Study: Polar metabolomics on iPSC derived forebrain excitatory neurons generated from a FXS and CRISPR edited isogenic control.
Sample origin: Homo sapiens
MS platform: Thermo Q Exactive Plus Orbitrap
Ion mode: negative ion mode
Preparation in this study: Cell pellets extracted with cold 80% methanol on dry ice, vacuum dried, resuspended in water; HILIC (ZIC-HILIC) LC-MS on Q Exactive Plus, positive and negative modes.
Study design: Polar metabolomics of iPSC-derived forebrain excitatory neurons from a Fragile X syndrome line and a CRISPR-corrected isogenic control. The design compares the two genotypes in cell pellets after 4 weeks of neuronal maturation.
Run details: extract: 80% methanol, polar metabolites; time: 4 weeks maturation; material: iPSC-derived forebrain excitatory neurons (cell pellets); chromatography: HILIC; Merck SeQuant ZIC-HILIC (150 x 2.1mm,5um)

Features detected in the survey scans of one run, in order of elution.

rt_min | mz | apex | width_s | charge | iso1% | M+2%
5.99 | 171.030 | 3.3e4 | 6 | - | - | -
5.99 | 458.128 | 4.3e4 | 11 | - | - | -
6.01 | 267.066 | 1.2e5 | 20 | - | - | -
6.01 | 187.072 | 1.2e5 | 16 | - | - | -
6.01 | 130.081 | 1.2e5 | 9 | - | - | -
6.01 | 116.049 | 1.1e5 | 17 | - | - | -
6.01 | 118.003 | 9.1e4 | 27 | - | - | -
6.01 | 104.024 | 8.8e4 | 17 | - | - | -
6.01 | 127.050 | 8.0e4 | 98 | - | - | -
6.01 | 84.019 | 6.1e4 | 19 | - | - | -
6.01 | 142.065 | 5.9e4 | 19 | - | - | -
6.01 | 115.002 | 5.6e4 | 14 | - | - | -
6.01 | 122.054 | 5.3e4 | 13 | - | - | -
6.01 | 134.054 | 4.7e4 | 12 | - | - | -
6.01 | 217.084 | 4.6e4 | 6 | - | - | -
6.01 | 189.089 | 4.6e4 | 17 | - | - | -
6.01 | 141.066 | 4.5e4 | 22 | - | - | -
6.01 | 84.027 | 4.3e4 | 14 | - | - | -
6.01 | 123.030 | 4.0e4 | 23 | - | - | -
6.01 | 141.030 | 3.7e4 | 9 | - | - | -
6.01 | 106.048 | 3.6e4 | 9 | - | - | -
6.01 | 485.146 | 3.3e4 | 12 | - | - | -
6.01 | 201.041 | 3.2e4 | 7 | - | - | -
6.03 | 463.164 | 2.3e5 | 9 | 1 | 21 | 3
6.03 | 489.035 | 7.5e4 | 7 | 1 | 24 | 15
6.03 | 676.179 | 4.7e4 | 12 | 1 | 22 | -
6.03 | 151.039 | 3.6e4 | 7 | - | - | -
6.06 | 225.064 | 2.7e5 | 14 | - | - | -
6.06 | 158.060 | 1.0e5 | 22 | - | - | -
6.06 | 180.033 | 5.7e4 | 39 | - | - | -
6.06 | 226.002 | 3.8e4 | 13 | - | - | -
6.06 | 377.048 | 3.4e4 | 10 | - | - | -
6.08 | 203.057 | 1.0e5 | 23 | - | - | -
6.08 | 239.105 | 1.0e5 | 22 | - | - | -
6.08 | 185.046 | 9.9e4 | 65 | - | - | -
6.08 | 170.046 | 9.7e4 | 22 | - | - | -
6.08 | 144.029 | 9.4e4 | 16 | - | - | -
6.08 | 213.078 | 9.4e4 | 153 | - | - | -
6.08 | 212.057 | 8.8e4 | 13 | - | - | -
6.08 | 117.045 | 8.0e4 | 24 | - | - | -
